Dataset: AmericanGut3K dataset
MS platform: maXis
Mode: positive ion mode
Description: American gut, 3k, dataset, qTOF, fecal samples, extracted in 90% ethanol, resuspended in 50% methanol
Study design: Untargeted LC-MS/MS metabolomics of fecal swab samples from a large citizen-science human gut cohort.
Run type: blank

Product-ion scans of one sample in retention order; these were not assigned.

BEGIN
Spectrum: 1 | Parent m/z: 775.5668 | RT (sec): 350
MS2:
117.0912 [1.000]
175.1321 [0.667]
233.1733 [0.450]
234.1793 [0.081]
291.2134 [0.251]
349.2596 [0.170]
407.3018 [0.074]
465.3360 [0.086]
773.5628 [0.321]
775.5638 [0.063]
END

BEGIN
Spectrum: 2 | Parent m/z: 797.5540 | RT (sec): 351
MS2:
795.5441 [1.000]
797.5495 [0.129]
END

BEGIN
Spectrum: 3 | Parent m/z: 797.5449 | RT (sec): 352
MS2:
795.5446 [1.000]
797.5502 [0.114]
END

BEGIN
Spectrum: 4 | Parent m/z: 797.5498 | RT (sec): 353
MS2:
795.5441 [1.000]
797.5514 [0.129]
END

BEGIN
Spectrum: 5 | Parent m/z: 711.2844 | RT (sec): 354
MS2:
175.1347 [0.083]
281.0981 [0.251]
367.1347 [0.235]
453.1795 [0.087]
539.2107 [0.139]
625.2505 [0.096]
707.4495 [0.365]
708.4557 [0.088]
709.4551 [0.224]
711.2853 [1.000]
END

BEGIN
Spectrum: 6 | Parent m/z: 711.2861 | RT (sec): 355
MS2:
95.0881 [0.048]
115.0746 [0.081]
211.1478 [0.048]
281.1001 [0.258]
453.1782 [0.095]
625.2440 [0.059]
707.4622 [0.133]
709.3412 [0.079]
709.4619 [0.095]
711.2830 [1.000]
END

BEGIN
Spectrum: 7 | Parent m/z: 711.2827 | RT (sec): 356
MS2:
281.0999 [0.229]
301.1505 [0.093]
371.1432 [0.104]
400.2493 [0.107]
539.2108 [0.102]
625.0457 [0.091]
675.2914 [0.080]
708.4606 [0.275]
709.4560 [0.138]
711.2817 [1.000]
END

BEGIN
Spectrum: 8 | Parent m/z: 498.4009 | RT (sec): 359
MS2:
115.1117 [0.368]
117.0910 [0.105]
173.1546 [0.588]
174.1573 [0.155]
231.1901 [0.138]
233.1669 [0.149]
281.2439 [0.101]
481.3732 [1.000]
482.3653 [0.206]
498.4023 [0.659]
END

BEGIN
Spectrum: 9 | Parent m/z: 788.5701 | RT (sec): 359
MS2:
115.0750 [0.273]
117.0926 [0.225]
163.0035 [0.081]
231.1602 [0.069]
233.1742 [0.067]
337.2322 [0.119]
379.1305 [0.075]
407.3063 [0.067]
439.2018 [0.067]
788.5762 [1.000]
END

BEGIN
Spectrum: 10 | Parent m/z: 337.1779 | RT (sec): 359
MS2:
101.0944 [0.103]
117.0743 [0.128]
131.0883 [0.128]
157.0946 [0.100]
167.0807 [0.128]
207.1313 [0.156]
298.0687 [0.131]
319.2330 [0.134]
335.1648 [0.172]
337.1763 [1.000]
END

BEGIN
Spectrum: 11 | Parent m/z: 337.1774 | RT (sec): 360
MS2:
117.0658 [0.143]
123.1151 [0.106]
125.0231 [0.116]
129.0726 [0.069]
206.1437 [0.071]
249.1811 [0.112]
321.2395 [0.071]
335.2181 [0.104]
335.3080 [0.146]
337.1747 [1.000]
END

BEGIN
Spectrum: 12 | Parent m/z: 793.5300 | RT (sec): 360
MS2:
100.0845 [0.028]
117.0920 [0.121]
151.0052 [0.025]
184.1204 [0.025]
322.1974 [0.034]
789.5690 [0.027]
789.6027 [0.035]
790.5769 [0.076]
791.4929 [0.025]
793.5310 [1.000]
END

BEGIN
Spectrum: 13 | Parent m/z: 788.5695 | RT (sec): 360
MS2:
101.0942 [0.162]
115.0749 [0.372]
117.0888 [0.357]
141.0496 [0.111]
175.1346 [0.291]
206.0862 [0.117]
349.2608 [0.144]
445.1532 [0.102]
768.7350 [0.114]
788.5673 [1.000]
END

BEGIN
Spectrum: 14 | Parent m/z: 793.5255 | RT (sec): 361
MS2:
117.0904 [0.062]
118.0929 [0.037]
166.1281 [0.031]
387.2364 [0.040]
557.2952 [0.040]
789.5077 [0.044]
789.5934 [0.051]
790.5785 [0.108]
791.5828 [0.060]
793.5281 [1.000]
END

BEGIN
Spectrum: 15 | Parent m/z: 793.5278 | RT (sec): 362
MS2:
179.0408 [0.038]
197.1318 [0.035]
199.1335 [0.030]
350.0017 [0.033]
387.2367 [0.031]
694.8799 [0.030]
789.5758 [0.050]
790.5829 [0.080]
791.2675 [0.028]
793.5243 [1.000]
END

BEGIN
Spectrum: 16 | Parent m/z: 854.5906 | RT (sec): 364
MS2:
175.0007 [0.029]
231.0288 [0.031]
432.3044 [0.076]
675.4143 [0.030]
822.3924 [0.040]
850.6304 [0.056]
851.6492 [0.062]
852.5745 [0.033]
853.0786 [0.035]
854.5889 [1.000]
END

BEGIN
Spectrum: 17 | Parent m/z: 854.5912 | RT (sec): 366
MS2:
117.0889 [0.014]
133.0839 [0.012]
262.1499 [0.012]
421.2330 [0.021]
422.2217 [0.014]
743.9272 [0.013]
850.6395 [0.048]
851.5702 [0.023]
851.6273 [0.020]
854.5894 [1.000]
END

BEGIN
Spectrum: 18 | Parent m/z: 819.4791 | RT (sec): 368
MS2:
105.0708 [0.025]
161.0880 [0.047]
321.1396 [0.113]
322.1451 [0.044]
400.2523 [0.040]
419.2273 [0.028]
421.2339 [1.000]
422.2351 [0.166]
423.2432 [0.060]
457.2635 [0.031]
END

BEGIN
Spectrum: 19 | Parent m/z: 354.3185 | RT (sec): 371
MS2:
75.0253 [0.085]
79.0189 [0.079]
99.0630 [0.130]
111.1162 [0.079]
117.0739 [0.112]
313.2898 [0.180]
331.3032 [1.000]
332.3049 [0.115]
333.2951 [0.098]
354.3181 [0.396]
END

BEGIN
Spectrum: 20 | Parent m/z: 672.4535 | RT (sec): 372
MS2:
87.0451 [1.000]
133.0578 [0.118]
243.2844 [0.106]
261.1679 [0.127]
349.1783 [0.424]
357.2434 [0.109]
543.1353 [0.106]
646.0491 [0.118]
670.4462 [0.155]
672.4528 [0.970]
END

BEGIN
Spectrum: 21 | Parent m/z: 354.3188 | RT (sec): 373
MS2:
77.0057 [0.148]
99.0604 [0.129]
113.0791 [0.144]
129.0714 [0.150]
147.0837 [0.121]
295.2819 [0.145]
313.2923 [0.263]
331.3031 [1.000]
332.3091 [0.126]
354.3206 [0.459]
END

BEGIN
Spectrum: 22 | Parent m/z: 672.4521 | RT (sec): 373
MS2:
87.0432 [0.749]
88.0477 [0.133]
145.0882 [0.121]
147.0490 [0.169]
203.1317 [0.309]
204.1348 [0.128]
349.1785 [0.249]
365.2567 [0.128]
631.4344 [0.135]
672.4578 [1.000]
END

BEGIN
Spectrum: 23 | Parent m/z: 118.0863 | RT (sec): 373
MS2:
115.0518 [0.049]
118.0854 [1.000]
END

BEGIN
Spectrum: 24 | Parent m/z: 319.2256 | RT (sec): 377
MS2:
81.0695 [0.509]
127.1132 [0.509]
145.0991 [0.825]
153.0732 [0.562]
157.1579 [0.614]
193.1097 [0.614]
210.1412 [0.579]
242.2796 [0.825]
270.2257 [1.000]
317.2001 [0.719]
END

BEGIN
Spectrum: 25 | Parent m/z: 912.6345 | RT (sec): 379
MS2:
129.1044 [0.024]
161.0660 [0.044]
231.1591 [0.024]
387.2806 [0.029]
427.1892 [0.024]
446.2939 [0.025]
672.9174 [0.024]
908.6722 [0.043]
910.5956 [0.030]
912.6320 [1.000]
END

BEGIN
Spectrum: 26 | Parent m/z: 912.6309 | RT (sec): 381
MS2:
117.0896 [0.044]
118.0952 [0.021]
137.0930 [0.014]
205.1460 [0.014]
240.1878 [0.016]
849.2632 [0.014]
892.8121 [0.022]
908.6761 [0.030]
909.4488 [0.022]
912.6326 [1.000]
END

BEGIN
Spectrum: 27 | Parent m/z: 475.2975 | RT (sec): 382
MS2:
251.0474 [0.828]
307.1104 [0.683]
308.1161 [0.137]
363.1745 [0.841]
364.1777 [0.365]
365.1796 [0.127]
419.2374 [1.000]
420.2390 [0.290]
473.2941 [0.118]
475.3011 [0.745]
END

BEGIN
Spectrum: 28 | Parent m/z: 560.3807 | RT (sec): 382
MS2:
87.0450 [0.079]
103.0318 [0.075]
121.0637 [0.090]
175.0999 [0.110]
242.2838 [0.302]
247.1998 [0.131]
291.2310 [0.086]
417.2147 [0.217]
543.3467 [0.210]
560.3829 [1.000]
END

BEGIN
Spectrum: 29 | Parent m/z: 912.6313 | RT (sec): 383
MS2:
117.0942 [0.030]
137.0979 [0.014]
242.2854 [0.024]
505.3103 [0.019]
725.3600 [0.020]
729.0893 [0.015]
766.1434 [0.020]
908.6517 [0.027]
909.6891 [0.017]
912.6304 [1.000]
END

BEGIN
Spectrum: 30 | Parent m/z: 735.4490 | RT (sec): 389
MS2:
87.0454 [0.092]
242.2839 [0.082]
327.2773 [0.046]
361.1766 [0.047]
450.2254 [0.040]
689.4491 [0.130]
732.5063 [0.141]
733.3832 [0.056]
733.4993 [0.075]
735.4541 [1.000]
END

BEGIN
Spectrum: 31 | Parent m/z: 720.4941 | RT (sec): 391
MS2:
242.2840 [0.111]
363.1806 [0.034]
373.2147 [0.031]
386.2830 [0.036]
400.3900 [0.034]
422.3376 [0.038]
598.6202 [0.032]
677.4395 [0.070]
717.3969 [0.035]
720.4978 [1.000]
END

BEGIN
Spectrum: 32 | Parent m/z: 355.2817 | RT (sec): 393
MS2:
75.0256 [0.101]
117.0721 [0.110]
129.0709 [0.490]
131.0862 [0.295]
161.0958 [0.647]
245.1327 [0.115]
313.2911 [0.300]
331.3018 [0.968]
332.3077 [0.298]
355.2823 [1.000]
END

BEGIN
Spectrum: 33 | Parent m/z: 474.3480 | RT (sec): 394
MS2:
99.0804 [0.179]
117.0902 [0.710]
175.1331 [0.499]
233.1751 [0.225]
251.0491 [0.822]
252.0491 [0.139]
307.1104 [0.546]
308.1079 [0.131]
363.1725 [1.000]
419.2307 [0.395]
END

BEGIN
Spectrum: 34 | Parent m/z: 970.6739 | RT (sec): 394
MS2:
117.0943 [0.037]
129.0684 [0.026]
407.3120 [0.022]
419.2679 [0.025]
667.4083 [0.022]
966.7236 [0.059]
967.5406 [0.023]
967.7166 [0.023]
968.8358 [0.022]
970.6693 [1.000]
END

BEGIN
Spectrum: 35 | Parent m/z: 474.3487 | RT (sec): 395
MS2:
117.0914 [0.685]
175.1329 [0.790]
251.0464 [0.932]
252.0503 [0.179]
307.1078 [0.651]
363.1702 [1.000]
364.1825 [0.203]
419.2341 [0.804]
420.2309 [0.174]
474.3448 [0.271]
END

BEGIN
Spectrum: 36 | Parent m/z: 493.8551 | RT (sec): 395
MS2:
89.0592 [0.423]
117.0924 [0.711]
186.1209 [0.909]
233.1732 [0.599]
251.0483 [0.789]
307.1086 [0.578]
363.1762 [1.000]
419.2322 [0.993]
475.2973 [0.584]
476.3034 [0.683]
END

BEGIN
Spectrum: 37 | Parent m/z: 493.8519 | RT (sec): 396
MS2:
117.0914 [1.000]
175.1335 [0.377]
186.1244 [0.603]
233.1755 [0.672]
363.1701 [0.430]
364.1803 [0.303]
475.2964 [0.824]
485.8501 [0.266]
491.3004 [0.406]
492.3071 [0.385]
END

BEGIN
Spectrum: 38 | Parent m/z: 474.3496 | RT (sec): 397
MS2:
117.0910 [1.000]
175.1334 [0.833]
233.1743 [0.193]
251.0486 [0.481]
307.1090 [0.499]
363.1750 [0.674]
364.1764 [0.148]
419.2343 [0.875]
420.2336 [0.265]
474.3516 [0.590]
END

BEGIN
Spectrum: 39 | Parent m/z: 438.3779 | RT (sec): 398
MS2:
85.1030 [0.108]
87.0445 [0.067]
89.0571 [0.145]
133.0850 [0.153]
151.0919 [0.085]
177.1133 [0.077]
239.1521 [0.214]
421.3547 [1.000]
422.3585 [0.235]
438.3825 [0.241]
END

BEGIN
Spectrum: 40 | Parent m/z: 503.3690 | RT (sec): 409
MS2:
108.0873 [0.138]
115.0729 [0.121]
117.0908 [1.000]
119.0915 [0.115]
146.1124 [0.144]
175.1336 [0.875]
233.1769 [0.330]
291.2168 [0.147]
443.3193 [0.079]
501.3410 [0.474]
END

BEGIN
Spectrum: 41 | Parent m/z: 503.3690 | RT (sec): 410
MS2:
99.0801 [0.101]
108.0859 [0.066]
117.0906 [1.000]
146.1114 [0.229]
157.1174 [0.068]
175.1320 [0.370]
176.1377 [0.133]
233.1738 [0.340]
501.3383 [0.534]
501.3853 [0.068]
END

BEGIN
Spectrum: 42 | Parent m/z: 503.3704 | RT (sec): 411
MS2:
99.0798 [0.162]
117.0920 [1.000]
118.0898 [0.097]
137.1046 [0.081]
146.1165 [0.185]
175.1336 [0.728]
204.1529 [0.275]
233.1760 [0.299]
291.2119 [0.089]
501.3433 [0.707]
END

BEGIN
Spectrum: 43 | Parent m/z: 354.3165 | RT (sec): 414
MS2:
75.0259 [0.079]
77.0058 [0.145]
113.0793 [0.095]
131.0875 [0.111]
147.0846 [0.121]
313.2932 [0.321]
331.3022 [1.000]
332.3045 [0.251]
333.3083 [0.099]
354.3176 [0.487]
END

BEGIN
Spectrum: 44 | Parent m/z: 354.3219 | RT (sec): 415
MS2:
75.0275 [0.066]
77.0064 [0.142]
99.0629 [0.132]
113.0789 [0.104]
117.0730 [0.066]
131.0906 [0.094]
313.2926 [0.400]
331.3021 [1.000]
332.3038 [0.250]
354.3193 [0.655]
END

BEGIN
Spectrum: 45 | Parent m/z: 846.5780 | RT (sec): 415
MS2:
87.0433 [1.000]
115.0783 [0.099]
203.1242 [0.178]
261.1703 [0.115]
353.3670 [0.097]
368.2872 [0.095]
434.1009 [0.099]
491.8283 [0.120]
515.4270 [0.113]
846.5786 [0.910]
END

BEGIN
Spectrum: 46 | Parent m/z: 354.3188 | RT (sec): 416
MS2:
75.0267 [0.112]
77.0075 [0.158]
113.0791 [0.064]
127.0929 [0.069]
131.0892 [0.135]
313.2903 [0.287]
331.3028 [1.000]
332.3037 [0.173]
349.3154 [0.060]
354.3191 [0.465]
END

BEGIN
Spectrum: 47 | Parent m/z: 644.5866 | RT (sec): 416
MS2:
121.0146 [0.838]
137.0091 [0.963]
153.0048 [0.482]
155.0180 [0.206]
171.0149 [0.429]
242.2798 [0.244]
255.2324 [0.319]
391.3069 [0.482]
392.3053 [0.166]
644.5913 [1.000]
END

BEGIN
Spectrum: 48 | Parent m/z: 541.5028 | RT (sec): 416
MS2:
131.0696 [0.092]
227.2272 [0.065]
242.2848 [0.215]
243.2883 [0.100]
289.2157 [0.063]
299.2404 [0.099]
473.3884 [0.063]
510.2636 [0.057]
523.4885 [0.100]
541.5023 [1.000]
END

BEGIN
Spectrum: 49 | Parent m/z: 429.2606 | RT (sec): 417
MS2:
83.0848 [0.078]
109.1059 [0.102]
129.0876 [0.080]
156.1463 [0.075]
171.0186 [0.094]
186.9994 [0.099]
241.1621 [0.102]
344.3264 [0.080]
427.3011 [0.152]
429.2632 [1.000]
END

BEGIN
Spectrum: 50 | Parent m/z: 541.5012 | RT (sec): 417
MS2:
99.0682 [0.025]
123.1189 [0.028]
232.1819 [0.028]
242.2841 [0.179]
289.2380 [0.024]
523.4969 [0.057]
523.8785 [0.022]
524.4834 [0.035]
539.3951 [0.028]
541.5030 [1.000]
END

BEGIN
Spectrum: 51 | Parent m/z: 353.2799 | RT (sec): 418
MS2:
75.0274 [0.101]
77.0061 [0.067]
99.0625 [0.079]
101.0431 [0.092]
113.0804 [0.094]
131.0898 [0.082]
295.2838 [0.077]
313.2884 [0.284]
331.3027 [1.000]
332.3078 [0.305]
END

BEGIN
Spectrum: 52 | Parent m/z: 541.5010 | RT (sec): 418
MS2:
77.0058 [0.054]
99.0789 [0.042]
117.0902 [0.064]
176.0702 [0.034]
242.2837 [0.050]
290.2198 [0.041]
299.2515 [0.045]
516.1643 [0.033]
523.4916 [0.065]
541.5032 [1.000]
END

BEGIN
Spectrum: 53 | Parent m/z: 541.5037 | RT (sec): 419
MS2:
81.0332 [0.050]
99.0630 [0.050]
117.0903 [0.145]
175.1315 [0.139]
186.1246 [0.049]
233.1700 [0.125]
234.1786 [0.049]
242.2867 [0.119]
524.4966 [0.042]
541.5023 [1.000]
END

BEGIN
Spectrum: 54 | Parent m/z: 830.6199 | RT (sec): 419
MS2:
87.0438 [1.000]
88.0496 [0.108]
99.0795 [0.177]
150.0306 [0.108]
157.1188 [0.190]
197.1178 [0.111]
275.1679 [0.111]
327.2205 [0.111]
813.5964 [0.125]
830.6147 [0.524]
END

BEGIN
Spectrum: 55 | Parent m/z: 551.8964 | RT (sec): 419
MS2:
101.0984 [0.326]
117.0912 [1.000]
175.1338 [0.383]
242.2845 [0.408]
255.2324 [0.469]
311.2411 [0.837]
312.2404 [0.219]
407.2951 [0.235]
533.4431 [0.271]
549.3714 [0.541]
END

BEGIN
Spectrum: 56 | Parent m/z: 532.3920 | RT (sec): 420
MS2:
115.0744 [0.114]
117.0907 [1.000]
147.0996 [0.114]
175.1315 [0.570]
233.1750 [0.210]
242.2898 [0.459]
243.2916 [0.299]
271.1016 [0.109]
429.8272 [0.101]
465.3400 [0.128]
END

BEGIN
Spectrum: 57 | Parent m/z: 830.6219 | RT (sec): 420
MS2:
87.0454 [0.627]
99.0804 [0.400]
112.0851 [0.150]
157.1227 [0.786]
242.2859 [0.364]
261.1718 [0.223]
345.2849 [0.168]
357.2243 [0.173]
813.6010 [0.227]
830.6184 [1.000]
END

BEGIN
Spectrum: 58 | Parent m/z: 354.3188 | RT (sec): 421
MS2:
77.0060 [0.148]
99.0619 [0.111]
113.0785 [0.110]
117.0734 [0.162]
131.0882 [0.097]
295.2850 [0.103]
313.2941 [0.325]
331.3032 [1.000]
332.3087 [0.247]
354.3195 [0.554]
END

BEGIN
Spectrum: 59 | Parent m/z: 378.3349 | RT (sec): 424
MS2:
89.0606 [0.034]
195.1205 [0.027]
253.1968 [0.027]
255.2294 [0.027]
257.0020 [0.028]
319.2680 [0.028]
331.2928 [0.031]
360.3497 [0.031]
363.3136 [0.027]
378.3350 [1.000]
END

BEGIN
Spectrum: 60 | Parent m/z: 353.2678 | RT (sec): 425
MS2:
77.0068 [0.146]
99.0629 [0.158]
113.0784 [0.181]
117.0720 [0.149]
129.0754 [0.126]
131.0879 [0.131]
313.2937 [0.307]
331.3030 [1.000]
332.3064 [0.237]
338.3419 [0.418]
END

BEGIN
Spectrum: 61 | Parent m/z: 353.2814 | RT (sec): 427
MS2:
77.0043 [0.106]
99.0620 [0.135]
113.0769 [0.086]
131.0862 [0.083]
295.2820 [0.090]
313.2923 [0.371]
314.2930 [0.085]
331.3039 [1.000]
332.3097 [0.185]
338.3432 [0.478]
END

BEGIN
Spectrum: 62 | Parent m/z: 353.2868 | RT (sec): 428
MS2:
77.0055 [0.188]
99.0624 [0.111]
117.0729 [0.082]
129.0719 [0.091]
131.0902 [0.108]
147.0835 [0.113]
313.2918 [0.322]
331.3029 [1.000]
332.3055 [0.179]
338.3417 [0.222]
END

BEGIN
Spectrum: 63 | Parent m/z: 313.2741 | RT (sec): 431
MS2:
95.0853 [0.965]
153.1252 [0.603]
161.1010 [0.534]
189.1599 [0.603]
209.1907 [0.517]
211.2445 [0.517]
213.2333 [0.690]
227.1158 [0.638]
239.2518 [0.741]
311.2372 [1.000]
END

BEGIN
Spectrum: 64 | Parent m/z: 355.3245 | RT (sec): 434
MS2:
75.0270 [0.082]
99.0625 [0.106]
113.0777 [0.084]
131.0886 [0.087]
295.2841 [0.116]
313.2909 [0.262]
331.3027 [1.000]
332.3054 [0.284]
353.2658 [0.231]
355.3192 [0.164]
END

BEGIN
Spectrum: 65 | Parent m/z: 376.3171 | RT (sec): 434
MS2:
81.0717 [0.128]
123.0820 [0.181]
134.0910 [0.115]
137.0954 [0.104]
187.1458 [0.118]
191.1738 [0.111]
326.3395 [0.101]
374.2491 [0.205]
374.3535 [0.163]
376.3173 [1.000]
END

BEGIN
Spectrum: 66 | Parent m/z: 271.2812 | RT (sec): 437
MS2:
116.1100 [0.065]
119.0876 [0.061]
137.1326 [0.059]
148.0632 [0.057]
151.1524 [0.061]
159.0740 [0.059]
214.2191 [0.061]
253.1833 [0.041]
271.2826 [1.000]
END

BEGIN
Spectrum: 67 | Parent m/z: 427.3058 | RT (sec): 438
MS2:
87.0425 [0.039]
119.0034 [0.044]
127.0943 [0.036]
134.9909 [0.034]
189.0175 [0.082]
311.3119 [0.047]
365.3404 [0.048]
384.1938 [0.058]
425.2876 [0.036]
427.3032 [1.000]
END

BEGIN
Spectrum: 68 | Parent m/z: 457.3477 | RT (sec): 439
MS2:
138.9795 [0.024]
193.1024 [0.028]
219.1799 [0.034]
268.2198 [0.034]
292.0180 [0.024]
296.9455 [0.024]
437.2785 [0.028]
455.3076 [0.025]
455.3329 [0.031]
457.3495 [1.000]
END

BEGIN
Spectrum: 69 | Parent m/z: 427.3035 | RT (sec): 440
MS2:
75.0274 [0.025]
105.0720 [0.033]
127.1074 [0.031]
196.1278 [0.026]
301.1409 [0.077]
317.1342 [0.027]
404.8330 [0.029]
425.2459 [0.043]
425.3241 [0.081]
427.3045 [1.000]
END

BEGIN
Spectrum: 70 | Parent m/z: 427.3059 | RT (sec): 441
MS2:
153.0897 [0.036]
171.0113 [0.066]
173.0981 [0.041]
209.0173 [0.048]
301.1399 [0.062]
327.0755 [0.039]
385.2601 [0.055]
391.3462 [0.036]
425.2965 [0.147]
427.3014 [1.000]
END

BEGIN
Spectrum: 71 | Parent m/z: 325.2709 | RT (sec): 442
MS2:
95.0904 [0.673]
96.0912 [0.634]
97.0272 [0.615]
123.1143 [0.788]
135.1187 [0.615]
137.1304 [0.961]
149.1328 [0.673]
156.9892 [0.596]
167.1058 [1.000]
303.2484 [0.923]
END

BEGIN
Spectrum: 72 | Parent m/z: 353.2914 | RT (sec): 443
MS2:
75.0275 [0.093]
77.0062 [0.113]
99.0621 [0.178]
113.0785 [0.143]
117.0748 [0.082]
131.0882 [0.159]
147.0856 [0.089]
313.2907 [0.399]
331.3011 [1.000]
332.3057 [0.243]
END

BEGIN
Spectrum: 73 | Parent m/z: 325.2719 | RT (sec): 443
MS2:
87.0455 [0.081]
95.0843 [0.091]
115.1092 [0.091]
142.1592 [0.114]
218.0384 [0.101]
288.8891 [0.094]
303.2731 [0.178]
310.3060 [0.094]
323.2600 [0.097]
325.2685 [1.000]
END

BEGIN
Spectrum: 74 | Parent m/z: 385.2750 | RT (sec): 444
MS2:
143.0125 [0.241]
153.1287 [0.087]
157.1023 [0.092]
166.9510 [0.069]
173.1335 [0.069]
249.1405 [0.064]
342.3152 [0.078]
367.3408 [0.149]
383.2759 [1.000]
385.2795 [0.260]
END

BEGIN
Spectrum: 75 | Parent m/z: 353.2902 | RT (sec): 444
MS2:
75.0254 [0.075]
99.0614 [0.145]
101.0415 [0.103]
113.0797 [0.152]
131.0911 [0.084]
313.2935 [0.361]
314.2961 [0.139]
331.3037 [1.000]
332.3048 [0.335]
351.2676 [0.134]
END

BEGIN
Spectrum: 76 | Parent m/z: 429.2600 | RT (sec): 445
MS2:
138.9903 [0.053]
171.0191 [0.096]
180.9831 [0.075]
236.0567 [0.064]
241.1508 [0.059]
267.1051 [0.057]
407.3045 [0.140]
427.1143 [0.056]
427.2447 [0.461]
427.3035 [1.000]
END

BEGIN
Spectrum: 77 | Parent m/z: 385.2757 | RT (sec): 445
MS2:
129.0665 [0.062]
143.0157 [0.138]
159.1190 [0.108]
176.1340 [0.060]
281.2935 [0.108]
282.2822 [0.087]
354.2185 [0.064]
367.3407 [0.113]
383.2383 [0.106]
383.2774 [1.000]
END

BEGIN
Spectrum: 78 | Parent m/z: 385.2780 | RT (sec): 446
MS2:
125.1376 [0.058]
132.9923 [0.057]
143.0111 [0.415]
151.0080 [0.056]
157.0319 [0.053]
233.1970 [0.046]
367.3379 [0.075]
368.3388 [0.064]
383.2770 [1.000]
383.3558 [0.102]
END

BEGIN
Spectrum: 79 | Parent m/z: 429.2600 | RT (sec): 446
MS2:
153.0016 [0.099]
156.9971 [0.080]
167.1101 [0.060]
189.0094 [0.060]
253.0270 [0.070]
315.1143 [0.084]
427.2452 [0.279]
427.3049 [1.000]
427.3550 [0.111]
429.2573 [0.169]
END

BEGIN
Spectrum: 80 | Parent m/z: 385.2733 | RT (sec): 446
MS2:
129.1117 [0.083]
132.9889 [0.073]
143.0148 [0.429]
157.0340 [0.088]
255.1399 [0.093]
349.3173 [0.093]
367.3428 [0.091]
383.2761 [1.000]
383.3152 [0.201]
385.2710 [0.508]
END

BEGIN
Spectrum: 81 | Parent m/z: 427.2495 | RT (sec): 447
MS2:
118.1028 [0.095]
137.0143 [0.089]
279.2701 [0.112]
305.0512 [0.123]
315.0604 [0.083]
315.1181 [0.120]
317.2316 [0.100]
347.7318 [0.086]
409.3402 [0.115]
427.2461 [1.000]
END

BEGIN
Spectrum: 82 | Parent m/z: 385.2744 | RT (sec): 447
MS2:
143.0131 [0.419]
213.0466 [0.053]
256.1325 [0.049]
301.2357 [0.055]
339.2345 [0.056]
365.3118 [0.049]
367.3130 [0.068]
383.2777 [1.000]
383.3294 [0.073]
385.2761 [0.415]
END

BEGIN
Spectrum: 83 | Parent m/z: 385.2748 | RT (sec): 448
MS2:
114.0111 [0.101]
143.0140 [0.406]
157.0261 [0.059]
199.0738 [0.100]
241.2069 [0.068]
367.2656 [0.062]
372.2809 [0.053]
383.2779 [1.000]
383.3606 [0.052]
385.2761 [0.675]
END

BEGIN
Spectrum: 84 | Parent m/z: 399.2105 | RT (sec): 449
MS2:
100.0779 [0.078]
125.0224 [0.048]
133.0823 [0.047]
275.0963 [0.047]
299.1678 [0.064]
300.1611 [0.048]
363.3677 [0.048]
397.2046 [0.078]
397.3268 [0.108]
399.2121 [1.000]
END

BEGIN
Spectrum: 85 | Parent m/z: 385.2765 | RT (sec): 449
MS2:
85.0994 [0.084]
114.0067 [0.089]
119.0816 [0.084]
132.9992 [0.113]
143.0128 [0.563]
155.1045 [0.087]
185.0638 [0.105]
323.1504 [0.092]
383.2806 [1.000]
385.2747 [0.792]
END

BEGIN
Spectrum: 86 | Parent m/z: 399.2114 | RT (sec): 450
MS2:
137.0586 [0.043]
137.1353 [0.035]
149.0511 [0.037]
156.1396 [0.071]
162.1029 [0.037]
262.2385 [0.062]
324.2665 [0.048]
397.2546 [0.055]
397.3243 [0.069]
399.2126 [1.000]
END

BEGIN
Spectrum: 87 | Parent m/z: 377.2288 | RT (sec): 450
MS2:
133.0918 [0.173]
151.0974 [0.303]
155.8441 [0.119]
156.1370 [1.000]
179.0938 [0.143]
195.1221 [0.208]
229.1976 [0.133]
274.2556 [0.150]
361.2901 [0.112]
375.2787 [0.384]
END

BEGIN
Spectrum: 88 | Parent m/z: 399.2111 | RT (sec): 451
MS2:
99.0822 [0.064]
133.0746 [0.056]
137.0772 [0.056]
138.0217 [0.056]
151.0868 [0.057]
297.3036 [0.053]
367.2651 [0.057]
397.2836 [0.089]
397.3137 [0.108]
399.2137 [1.000]
END

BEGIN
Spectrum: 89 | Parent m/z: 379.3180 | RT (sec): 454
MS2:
95.0816 [0.187]
133.0935 [0.192]
145.0417 [0.280]
156.1380 [0.412]
162.9684 [0.198]
335.0695 [0.214]
347.1375 [0.165]
363.1517 [0.187]
377.2926 [0.703]
379.3192 [1.000]
END

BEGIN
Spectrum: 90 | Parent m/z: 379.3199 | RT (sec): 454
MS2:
134.0708 [0.100]
161.1170 [0.100]
203.1867 [0.121]
275.1064 [0.103]
331.3018 [0.091]
347.1779 [0.100]
363.3084 [0.188]
377.1850 [0.291]
377.2995 [0.473]
379.3210 [1.000]
END

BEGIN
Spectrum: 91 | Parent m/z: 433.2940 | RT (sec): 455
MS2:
129.0727 [0.233]
135.1227 [0.203]
164.9848 [0.421]
177.1642 [0.223]
179.0018 [1.000]
194.9955 [0.523]
196.9751 [0.645]
213.0117 [0.335]
281.0973 [0.360]
431.2755 [0.239]
END

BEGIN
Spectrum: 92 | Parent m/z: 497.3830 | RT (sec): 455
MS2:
117.0779 [0.113]
119.0885 [0.098]
137.1383 [0.108]
178.9671 [0.090]
283.2649 [0.276]
458.2655 [0.088]
478.3360 [0.085]
494.5656 [0.095]
495.3345 [0.221]
497.3813 [1.000]
END

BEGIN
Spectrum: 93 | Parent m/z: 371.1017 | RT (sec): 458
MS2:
265.0182 [0.072]
266.9996 [0.332]
268.9777 [0.149]
281.0522 [0.118]
285.0089 [0.468]
286.0115 [0.244]
299.0632 [0.156]
355.0683 [1.000]
356.0733 [0.271]
357.0605 [0.136]
END

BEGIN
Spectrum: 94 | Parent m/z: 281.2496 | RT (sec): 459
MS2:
81.0718 [0.195]
83.0865 [0.198]
85.0260 [0.493]
99.1155 [0.134]
109.1029 [0.104]
127.0726 [0.094]
151.1516 [0.114]
201.9113 [0.138]
207.1373 [0.101]
281.2468 [1.000]
END

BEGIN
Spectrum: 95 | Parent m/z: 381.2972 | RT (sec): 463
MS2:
83.0868 [0.157]
97.1011 [0.229]
195.1210 [0.137]
321.3207 [0.278]
338.3405 [1.000]
359.3537 [0.141]
363.3090 [0.137]
379.1740 [0.196]
379.3330 [0.121]
381.2995 [0.788]
END

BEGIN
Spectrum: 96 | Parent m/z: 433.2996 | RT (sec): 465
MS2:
164.9880 [0.356]
166.9842 [0.221]
178.9966 [0.333]
180.0005 [0.260]
194.9964 [0.324]
197.0132 [0.721]
213.0122 [0.256]
249.0779 [0.205]
269.0816 [0.173]
433.2997 [1.000]
END

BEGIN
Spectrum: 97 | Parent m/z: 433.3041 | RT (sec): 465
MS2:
164.9853 [0.245]
179.0010 [0.500]
179.9995 [0.187]
180.9819 [0.336]
194.9944 [0.371]
210.9882 [0.241]
229.0004 [0.208]
267.0887 [0.237]
431.3475 [0.201]
433.2980 [1.000]
END

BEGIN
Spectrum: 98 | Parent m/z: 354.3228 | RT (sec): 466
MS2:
75.0271 [0.088]
77.0069 [0.234]
99.0634 [0.140]
113.0783 [0.176]
295.2806 [0.115]
313.2907 [0.343]
331.3032 [1.000]
332.3033 [0.295]
333.3085 [0.087]
354.3176 [0.469]
END

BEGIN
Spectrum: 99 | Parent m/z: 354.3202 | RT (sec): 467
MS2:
75.0254 [0.099]
99.0619 [0.121]
113.0778 [0.072]
129.0733 [0.069]
295.2822 [0.099]
313.2889 [0.320]
314.2955 [0.137]
331.3026 [1.000]
332.3058 [0.128]
354.3184 [0.571]
END

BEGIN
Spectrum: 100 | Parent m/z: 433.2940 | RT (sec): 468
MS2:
119.0866 [0.126]
164.9848 [0.149]
179.0004 [0.353]
180.9809 [0.209]
194.9959 [0.259]
197.0121 [0.145]
210.9890 [0.115]
213.0082 [0.181]
229.0036 [0.128]
433.2945 [1.000]
END

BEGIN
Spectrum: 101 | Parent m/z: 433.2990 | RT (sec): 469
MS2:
164.9881 [0.189]
179.0029 [0.269]
179.9997 [0.170]
194.9958 [0.312]
197.0130 [0.199]
210.9908 [0.131]
229.0056 [0.169]
249.0810 [0.131]
267.0901 [0.108]
433.2984 [1.000]
END

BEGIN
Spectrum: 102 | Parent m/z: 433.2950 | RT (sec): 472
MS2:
162.9683 [0.237]
164.9828 [0.307]
179.0018 [1.000]
180.9791 [0.690]
194.9976 [0.467]
197.0115 [0.624]
213.0077 [0.380]
214.0063 [0.286]
214.9885 [0.456]
229.0005 [0.578]
END

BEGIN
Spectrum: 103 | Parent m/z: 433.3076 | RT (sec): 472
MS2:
164.9851 [0.506]
179.0003 [1.000]
180.9815 [0.684]
194.9948 [0.675]
195.9952 [0.384]
196.9764 [0.511]
197.0115 [0.730]
198.9913 [0.388]
213.0049 [0.561]
229.0041 [0.384]
END

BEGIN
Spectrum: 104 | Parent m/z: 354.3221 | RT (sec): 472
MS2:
75.0255 [0.226]
99.0633 [0.230]
113.0781 [0.132]
117.0725 [0.130]
129.0726 [0.175]
131.0886 [0.133]
313.2898 [0.397]
331.3021 [1.000]
332.3031 [0.312]
354.3175 [0.693]
END

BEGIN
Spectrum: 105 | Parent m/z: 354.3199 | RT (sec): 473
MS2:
75.0280 [0.067]
77.0052 [0.089]
99.0633 [0.159]
113.0777 [0.088]
295.2838 [0.082]
313.2928 [0.309]
331.3032 [1.000]
332.3058 [0.253]
333.2994 [0.076]
354.3196 [0.520]
END

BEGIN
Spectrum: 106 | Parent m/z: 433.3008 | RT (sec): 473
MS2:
164.9831 [0.216]
179.0013 [0.473]
180.9841 [0.174]
194.9959 [0.317]
197.0133 [0.275]
198.9875 [0.154]
214.9881 [0.116]
228.9986 [0.158]
267.0926 [0.111]
433.2969 [1.000]
END

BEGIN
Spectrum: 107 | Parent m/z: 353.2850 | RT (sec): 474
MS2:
101.0417 [0.059]
117.0710 [0.053]
129.0713 [0.049]
131.0888 [0.078]
147.0827 [0.084]
295.2815 [0.082]
313.2914 [0.271]
331.3039 [1.000]
332.3090 [0.195]
353.2852 [0.277]
END

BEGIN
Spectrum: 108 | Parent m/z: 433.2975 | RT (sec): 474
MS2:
164.9836 [0.295]
179.0031 [0.333]
180.9823 [0.442]
194.9970 [0.526]
196.9740 [0.129]
197.0120 [0.138]
213.0080 [0.203]
214.0070 [0.121]
229.0012 [0.169]
433.3005 [1.000]
END

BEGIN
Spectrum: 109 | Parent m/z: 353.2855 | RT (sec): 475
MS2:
75.0270 [0.132]
77.0058 [0.105]
99.0635 [0.142]
113.0787 [0.168]
131.0879 [0.090]
147.0866 [0.114]
313.2895 [0.327]
331.3033 [1.000]
332.3029 [0.146]
353.2849 [0.176]
END

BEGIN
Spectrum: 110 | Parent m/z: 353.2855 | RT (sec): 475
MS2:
77.0054 [0.080]
99.0613 [0.103]
113.0767 [0.049]
129.0743 [0.043]
147.0829 [0.054]
313.2918 [0.260]
314.2943 [0.053]
331.3024 [1.000]
332.3071 [0.122]
353.2824 [0.290]
END

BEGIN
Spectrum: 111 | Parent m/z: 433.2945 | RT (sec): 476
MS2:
164.9839 [0.212]
178.9996 [0.438]
180.0033 [0.210]
180.9810 [0.331]
194.9989 [0.550]
197.0112 [0.266]
198.0076 [0.243]
210.9915 [0.172]
213.0074 [0.254]
433.2990 [1.000]
END

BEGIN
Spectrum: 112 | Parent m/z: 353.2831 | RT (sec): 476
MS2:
75.0275 [0.071]
77.0062 [0.138]
99.0631 [0.095]
113.0784 [0.066]
117.0720 [0.090]
131.0887 [0.111]
313.2923 [0.403]
331.3036 [1.000]
332.3036 [0.187]
353.2834 [0.261]
END

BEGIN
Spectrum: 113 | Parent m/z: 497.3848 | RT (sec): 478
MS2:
87.0505 [0.085]
192.9834 [0.082]
194.1268 [0.109]
210.9911 [0.123]
395.7255 [0.101]
445.0688 [0.090]
494.5703 [0.156]
495.3378 [0.156]
495.5671 [0.161]
497.3831 [1.000]
END

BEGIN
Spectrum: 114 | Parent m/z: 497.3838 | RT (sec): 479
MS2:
122.0137 [0.121]
139.0114 [0.117]
139.1254 [0.114]
205.1057 [0.152]
450.4617 [0.121]
475.4069 [0.178]
477.4091 [0.121]
478.4077 [0.114]
494.5725 [0.165]
497.3783 [1.000]
END

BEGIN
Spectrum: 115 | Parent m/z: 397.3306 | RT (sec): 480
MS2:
95.0875 [0.054]
110.0704 [0.049]
166.0597 [0.046]
199.0366 [0.054]
237.1732 [0.064]
270.1429 [0.057]
354.2849 [0.086]
395.2989 [0.052]
395.3571 [0.150]
397.3280 [1.000]
END

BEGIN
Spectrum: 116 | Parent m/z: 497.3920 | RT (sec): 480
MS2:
123.0103 [0.252]
138.0142 [0.266]
177.1168 [0.295]
212.1683 [0.252]
475.4019 [1.000]
476.4121 [0.590]
477.3973 [0.317]
494.5666 [0.381]
495.5710 [0.496]
495.7740 [0.281]
END

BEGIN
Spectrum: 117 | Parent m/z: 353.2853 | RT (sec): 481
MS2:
77.0068 [0.106]
89.0443 [0.085]
99.0618 [0.075]
147.0840 [0.079]
295.2841 [0.065]
313.2921 [0.319]
331.3035 [1.000]
332.3043 [0.128]
349.3198 [0.072]
353.2854 [0.449]
END

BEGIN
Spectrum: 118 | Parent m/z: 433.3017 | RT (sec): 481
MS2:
164.9851 [0.210]
179.0013 [0.573]
180.0026 [0.158]
180.9779 [0.118]
194.9956 [0.341]
197.0124 [0.310]
213.0077 [0.138]
229.0029 [0.171]
281.1039 [0.106]
433.2980 [1.000]
END
